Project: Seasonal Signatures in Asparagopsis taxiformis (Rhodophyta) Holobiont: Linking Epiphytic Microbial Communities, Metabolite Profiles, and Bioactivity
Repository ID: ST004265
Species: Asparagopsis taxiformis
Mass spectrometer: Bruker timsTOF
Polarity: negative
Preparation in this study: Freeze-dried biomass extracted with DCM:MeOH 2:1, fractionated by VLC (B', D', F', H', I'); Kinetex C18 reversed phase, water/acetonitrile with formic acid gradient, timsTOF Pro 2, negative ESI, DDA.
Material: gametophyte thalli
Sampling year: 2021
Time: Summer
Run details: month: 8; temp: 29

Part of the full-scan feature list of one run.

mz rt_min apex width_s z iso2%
142.996 0.24 1.4e3 19 - -
371.609 0.48 3.2e3 9 - -
118.912 0.53 3.1e3 10 - -
120.910 0.53 2.9e3 16 - -
302.787 0.53 2.7e3 10 - -
394.722 0.59 1.5e3 13 - -
244.875 0.62 2.6e3 10 - -
368.796 0.62 2.3e3 7 - -
255.233 0.62 1.7e3 50 - -
202.835 0.64 1.7e3 12 - -
342.675 0.67 3.2e3 11 - -
246.854 0.67 2.6e3 13 - -
470.658 0.67 2.4e3 12 - -
468.660 0.69 2.6e3 10 - -
469.579 0.69 1.8e3 9 - -
238.882 0.69 1.7e3 18 - -
194.942 0.71 3.2e3 12 - -
254.817 0.74 3.0e3 15 - -
170.943 0.74 2.5e3 17 - -
524.669 0.74 2.4e3 8 - -
421.737 0.74 2.4e3 7 - -
378.708 0.74 1.8e3 11 - -
374.775 0.74 1.7e3 11 - -
448.649 0.74 1.7e3 8 - -
396.757 0.76 2.3e3 12 - -
546.651 0.76 1.5e3 6 - -
337.740 0.78 2.6e3 13 - -
434.653 0.78 2.3e3 10 - -
166.897 0.85 2.9e3 26 - -
309.823 0.87 1.2e3 17 - -
531.629 0.94 2.3e3 11 - -
404.724 0.94 1.7e3 9 - -
176.936 1.23 1.5e3 14 - -
388.735 1.25 1.3e3 14 - -
176.935 1.35 1.3e3 9 - -
156.943 1.46 1.5e3 9 - -
100.987 1.53 1.2e3 17 - -
252.751 1.65 1.5e3 26 - -
255.232 1.70 1.4e3 16 - -
174.992 1.82 2.4e3 62 - -
250.753 1.90 1.5e3 36 - -
328.879 1.99 2.2e3 229 - -
100.986 2.07 1.4e3 15 - -
255.232 2.18 1.4e3 8 - -
394.850 2.19 1.3e3 11 - -
250.753 2.33 1.4e3 27 - -
230.811 2.42 1.0e3 10 - -
162.901 2.50 1.3e3 12 - -
255.233 2.50 1.3e3 28 - -
222.915 2.78 3.0e3 207 - -
164.899 2.79 1.4e3 12 - -
120.910 2.90 1.3e3 24 - -
250.754 2.95 1.1e3 10 - -
230.871 3.07 3.1e3 60 - -
162.960 3.10 1.0e3 8 - -
228.873 3.17 2.3e3 63 - -
143.108 3.38 2.2e3 28 - -
162.960 3.65 1.5e3 25 - -
140.978 3.65 1.2e3 14 - -
252.751 3.70 1.4e3 35 - -
230.811 3.72 1.3e3 13 - -
275.823 3.82 2.1e3 27 - -
250.754 4.01 1.7e3 47 - -
118.912 4.03 2.8e3 163 - -
142.917 4.03 1.2e3 8 - -
372.822 4.06 1.7e3 17 - -
394.850 4.24 1.5e3 82 - -
420.187 4.30 3.0e3 7 - -
244.906 4.34 1.3e3 8 - -
201.026 4.37 1.3e3 8 - -
300.933 4.44 1.5e3 6 - -
440.860 4.44 1.4e3 21 - -
290.847 4.44 1.2e3 16 - -
116.893 4.51 1.2e3 6 - -
242.830 4.53 1.4e3 9 - -
190.971 4.54 1.4e3 12 - -
280.778 4.56 2.2e3 11 - -
286.770 4.56 1.5e3 7 - -
224.876 4.60 1.5e3 34 - -
436.732 4.63 2.0e3 10 - -
437.733 4.63 1.6e3 7 - -
398.809 4.63 1.2e3 11 - -
442.725 4.65 1.9e3 10 - -
226.834 4.65 1.6e3 9 - -
350.870 4.70 1.3e3 15 - -
116.893 4.86 2.3e3 18 - -
114.895 4.88 1.8e3 18 - -
136.877 4.88 1.2e3 20 - -
332.718 4.90 2.8e3 23 - -
386.827 4.90 1.5e3 18 - -
388.825 5.03 1.2e3 13 - -
398.809 5.06 1.3e3 35 - -
438.802 5.08 1.1e3 12 - -
346.778 5.10 1.6e3 21 - -
140.919 5.12 2.2e3 109 - -
226.873 5.12 2.0e3 108 - -
344.780 5.12 1.5e3 19 - -
372.837 5.14 2.1e3 35 - -
376.833 5.14 2.0e3 20 - -
126.922 5.16 2.4e3 13 - -
